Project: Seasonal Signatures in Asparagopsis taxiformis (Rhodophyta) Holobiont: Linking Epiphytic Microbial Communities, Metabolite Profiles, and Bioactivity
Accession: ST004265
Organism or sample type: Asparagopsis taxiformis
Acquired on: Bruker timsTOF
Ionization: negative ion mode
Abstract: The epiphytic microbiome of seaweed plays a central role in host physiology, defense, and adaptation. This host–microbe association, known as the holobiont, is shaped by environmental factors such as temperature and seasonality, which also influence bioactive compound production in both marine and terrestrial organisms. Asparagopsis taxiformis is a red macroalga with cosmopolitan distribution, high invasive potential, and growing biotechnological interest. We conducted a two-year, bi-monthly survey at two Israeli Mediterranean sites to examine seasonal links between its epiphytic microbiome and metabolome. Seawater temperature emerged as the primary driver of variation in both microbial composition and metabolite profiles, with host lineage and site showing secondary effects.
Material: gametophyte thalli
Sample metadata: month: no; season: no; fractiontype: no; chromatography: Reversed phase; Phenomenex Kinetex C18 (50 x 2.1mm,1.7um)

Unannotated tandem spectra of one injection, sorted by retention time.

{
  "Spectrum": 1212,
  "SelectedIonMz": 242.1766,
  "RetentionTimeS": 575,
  "peaks": [[225.1481, 100], [242.1738, 55], [223.0728, 40], [205.0623, 31]]
}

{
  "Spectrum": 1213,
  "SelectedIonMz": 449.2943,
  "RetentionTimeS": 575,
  "peaks": [[363.1835, 100], [433.2618, 32], [364.1770, 22], [434.2686, 21], [365.1789, 12], [387.2780, 11], [281.2504, 10]]
}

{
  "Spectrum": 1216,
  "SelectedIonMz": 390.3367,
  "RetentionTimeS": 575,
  "peaks": [[329.2850, 100]]
}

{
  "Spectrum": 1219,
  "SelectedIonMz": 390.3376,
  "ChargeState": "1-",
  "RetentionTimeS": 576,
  "peaks": [[329.2854, 100]]
}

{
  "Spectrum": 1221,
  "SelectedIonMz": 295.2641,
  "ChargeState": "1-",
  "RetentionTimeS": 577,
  "peaks": [[295.2644, 100]]
}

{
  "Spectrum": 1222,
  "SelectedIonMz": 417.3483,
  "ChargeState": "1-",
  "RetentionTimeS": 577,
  "peaks": [[346.3055, 100]]
}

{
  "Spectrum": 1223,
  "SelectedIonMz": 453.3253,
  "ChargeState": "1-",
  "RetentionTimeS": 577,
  "peaks": [[389.2561, 100], [407.2615, 61], [390.2591, 29], [390.2452, 23]]
}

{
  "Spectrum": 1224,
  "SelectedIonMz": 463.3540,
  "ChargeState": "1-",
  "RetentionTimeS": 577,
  "peaks": [[363.3238, 100], [405.2798, 67]]
}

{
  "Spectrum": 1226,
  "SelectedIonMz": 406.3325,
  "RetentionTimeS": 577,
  "peaks": [[389.2568, 100]]
}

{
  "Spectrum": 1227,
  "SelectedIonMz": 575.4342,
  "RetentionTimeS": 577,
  "peaks": [[575.4354, 100], [333.2110, 77], [241.2174, 50], [334.2180, 20], [126.9046, 12], [387.6952, 11], [321.1782, 11], [510.2664, 10], [242.2190, 9], [239.1960, 6], [175.8308, 6]]
}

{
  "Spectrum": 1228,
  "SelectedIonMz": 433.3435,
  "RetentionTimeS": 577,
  "peaks": [[346.3079, 100]]
}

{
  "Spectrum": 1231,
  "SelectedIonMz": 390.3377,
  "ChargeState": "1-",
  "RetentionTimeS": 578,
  "peaks": [[329.2898, 100]]
}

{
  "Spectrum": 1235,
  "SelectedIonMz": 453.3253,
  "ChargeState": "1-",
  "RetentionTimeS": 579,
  "peaks": [[407.2668, 100], [389.2476, 90], [408.2615, 49], [409.2697, 36]]
}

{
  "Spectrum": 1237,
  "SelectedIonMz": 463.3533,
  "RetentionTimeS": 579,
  "peaks": [[405.2857, 100]]
}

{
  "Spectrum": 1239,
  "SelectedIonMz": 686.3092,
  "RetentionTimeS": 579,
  "peaks": [[641.5723, 100], [312.2925, 55], [126.9044, 45], [651.4888, 45], [642.5731, 36], [312.2857, 32]]
}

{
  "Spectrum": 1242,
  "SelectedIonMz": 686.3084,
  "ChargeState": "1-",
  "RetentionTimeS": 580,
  "peaks": [[641.5752, 100], [312.2906, 81], [126.9057, 66], [651.4921, 44], [651.4784, 34], [313.2986, 31], [642.5805, 28]]
}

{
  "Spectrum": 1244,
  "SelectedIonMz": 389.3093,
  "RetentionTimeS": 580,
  "peaks": [[329.2876, 100], [330.2928, 71]]
}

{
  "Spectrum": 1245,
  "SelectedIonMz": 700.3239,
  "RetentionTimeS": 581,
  "peaks": [[312.2920, 100], [641.5699, 56], [642.5720, 13], [476.2775, 12], [313.2935, 12], [313.2974, 12], [456.2695, 10], [477.2838, 9], [496.2754, 8], [496.2911, 8], [126.9055, 7], [295.2666, 7], [310.2314, 6]]
}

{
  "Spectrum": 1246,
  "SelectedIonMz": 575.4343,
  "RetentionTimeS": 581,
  "peaks": [[575.4361, 100], [333.2109, 43], [241.2188, 27], [126.9036, 21], [239.2041, 13], [573.4174, 12], [334.2167, 9], [365.1602, 9], [347.2238, 7]]
}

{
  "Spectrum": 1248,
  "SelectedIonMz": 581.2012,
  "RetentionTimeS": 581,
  "peaks": [[126.9050, 100], [187.8750, 4], [297.2425, 3], [239.0925, 3]]
}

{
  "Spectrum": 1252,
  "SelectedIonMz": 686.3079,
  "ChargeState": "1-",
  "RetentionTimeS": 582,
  "peaks": [[641.5767, 100], [312.2913, 97], [116.9283, 42], [126.9026, 37], [313.2943, 36], [642.5712, 35], [516.2797, 31], [131.9421, 27]]
}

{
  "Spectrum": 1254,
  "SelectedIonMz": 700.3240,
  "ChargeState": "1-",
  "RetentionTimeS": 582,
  "peaks": [[312.2903, 100], [641.5696, 67], [313.2933, 37], [642.5648, 28], [476.2761, 24], [516.2913, 19], [496.2804, 18], [457.2759, 11], [560.2754, 8], [503.3464, 7], [305.0051, 7]]
}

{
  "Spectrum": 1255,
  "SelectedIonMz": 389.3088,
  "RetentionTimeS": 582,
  "peaks": [[329.2897, 100]]
}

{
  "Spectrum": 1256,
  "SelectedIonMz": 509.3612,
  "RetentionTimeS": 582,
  "peaks": [[126.9060, 100], [366.1890, 95], [447.3281, 92]]
}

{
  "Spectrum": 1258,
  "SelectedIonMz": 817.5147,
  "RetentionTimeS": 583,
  "peaks": [[817.5143, 100], [126.9051, 47], [255.2336, 29]]
}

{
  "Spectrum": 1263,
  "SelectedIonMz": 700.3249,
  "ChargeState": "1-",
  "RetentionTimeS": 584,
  "peaks": [[312.2905, 100], [641.5734, 68], [496.2817, 25], [313.2959, 23], [642.5783, 19], [476.2769, 19], [516.2911, 12], [305.0042, 10], [126.9060, 9], [497.2894, 7], [405.0301, 7], [456.2652, 7], [477.2752, 6], [457.2745, 6], [436.2629, 5], [541.2759, 5], [369.3045, 4], [517.2867, 4]]
}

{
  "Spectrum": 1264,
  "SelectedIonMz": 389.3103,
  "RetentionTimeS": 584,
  "peaks": [[329.2884, 100], [330.2856, 38]]
}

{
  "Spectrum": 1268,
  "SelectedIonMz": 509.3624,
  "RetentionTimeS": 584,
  "peaks": [[126.9061, 100]]
}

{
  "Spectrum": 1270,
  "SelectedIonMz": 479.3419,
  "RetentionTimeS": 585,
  "peaks": [[421.2810, 100], [444.1281, 74]]
}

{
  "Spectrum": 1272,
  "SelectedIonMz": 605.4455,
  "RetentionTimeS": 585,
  "peaks": [[605.4423, 100], [126.9059, 80], [257.2143, 43], [349.2053, 38], [363.2215, 34], [310.2396, 16]]
}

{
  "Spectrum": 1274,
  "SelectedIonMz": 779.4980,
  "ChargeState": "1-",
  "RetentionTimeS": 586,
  "peaks": [[779.4995, 100], [126.9049, 20]]
}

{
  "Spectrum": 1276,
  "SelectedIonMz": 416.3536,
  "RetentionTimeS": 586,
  "peaks": [[415.3183, 100]]
}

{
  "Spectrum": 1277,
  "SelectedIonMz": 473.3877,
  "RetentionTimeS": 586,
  "peaks": [[473.3861, 100], [387.2784, 22], [457.3536, 18], [144.9870, 15]]
}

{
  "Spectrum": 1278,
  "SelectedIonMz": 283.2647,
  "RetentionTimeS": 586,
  "peaks": [[283.2655, 100], [282.2522, 14]]
}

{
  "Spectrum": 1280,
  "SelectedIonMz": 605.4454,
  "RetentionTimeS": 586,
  "peaks": [[605.4433, 100], [126.9051, 57], [257.2133, 22], [363.2213, 20], [364.2295, 16], [603.4448, 15]]
}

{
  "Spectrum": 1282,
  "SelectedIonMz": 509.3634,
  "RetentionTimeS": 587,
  "peaks": [[126.9090, 100]]
}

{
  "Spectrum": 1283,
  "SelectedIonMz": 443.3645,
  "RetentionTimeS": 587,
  "peaks": [[112.9857, 100], [223.0287, 60], [366.1695, 58], [365.1604, 48]]
}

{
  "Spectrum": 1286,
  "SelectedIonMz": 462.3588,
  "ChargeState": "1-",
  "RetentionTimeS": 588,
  "peaks": [[461.3643, 100]]
}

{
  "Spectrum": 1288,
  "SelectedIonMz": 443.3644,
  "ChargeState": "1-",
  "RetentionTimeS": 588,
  "peaks": [[365.1634, 100], [112.9877, 57]]
}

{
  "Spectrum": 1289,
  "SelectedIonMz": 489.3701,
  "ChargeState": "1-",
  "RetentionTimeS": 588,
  "peaks": [[389.3443, 100]]
}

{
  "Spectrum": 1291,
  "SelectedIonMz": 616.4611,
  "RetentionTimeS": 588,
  "peaks": [[616.4644, 100], [601.4517, 50], [531.3750, 49], [363.1894, 38], [126.9050, 37], [532.3744, 28], [364.1859, 16]]
}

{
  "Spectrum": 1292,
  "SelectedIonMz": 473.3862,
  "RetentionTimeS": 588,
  "peaks": [[473.3839, 100], [387.2771, 17], [457.3560, 14], [457.3473, 14], [407.2617, 13]]
}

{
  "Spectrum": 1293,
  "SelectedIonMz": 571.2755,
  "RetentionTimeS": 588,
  "peaks": [[126.9049, 100], [239.2022, 2], [363.1803, 2]]
}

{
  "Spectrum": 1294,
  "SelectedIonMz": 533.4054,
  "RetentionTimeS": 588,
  "peaks": [[473.3855, 100], [474.3889, 39], [126.9048, 13], [475.3873, 13], [219.0895, 3], [474.3610, 3], [457.3513, 3]]
}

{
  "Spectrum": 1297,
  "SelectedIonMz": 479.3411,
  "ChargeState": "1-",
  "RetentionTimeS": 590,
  "peaks": [[126.9038, 100]]
}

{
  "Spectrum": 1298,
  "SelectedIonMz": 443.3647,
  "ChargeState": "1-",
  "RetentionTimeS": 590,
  "peaks": [[365.1631, 100], [223.0280, 63], [112.9864, 52]]
}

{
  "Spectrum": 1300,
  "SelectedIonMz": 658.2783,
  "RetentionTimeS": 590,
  "peaks": [[126.9056, 100], [312.2919, 67], [305.0050, 63], [258.8412, 60]]
}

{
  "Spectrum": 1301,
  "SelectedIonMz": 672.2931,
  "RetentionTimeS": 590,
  "peaks": [[284.2593, 100], [448.2456, 33], [488.2570, 23], [455.9289, 18], [285.2662, 12], [216.9856, 11], [122.9731, 11]]
}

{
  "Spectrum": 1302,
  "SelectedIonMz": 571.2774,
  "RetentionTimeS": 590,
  "peaks": [[126.9055, 100]]
}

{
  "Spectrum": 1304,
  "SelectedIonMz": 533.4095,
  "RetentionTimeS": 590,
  "peaks": [[473.3845, 100], [474.3877, 22], [126.9054, 12], [475.3882, 7], [219.0885, 3], [312.2953, 3], [474.4370, 3]]
}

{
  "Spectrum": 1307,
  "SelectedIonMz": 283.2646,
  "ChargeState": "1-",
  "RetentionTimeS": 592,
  "peaks": [[283.2649, 100], [221.0660, 1]]
}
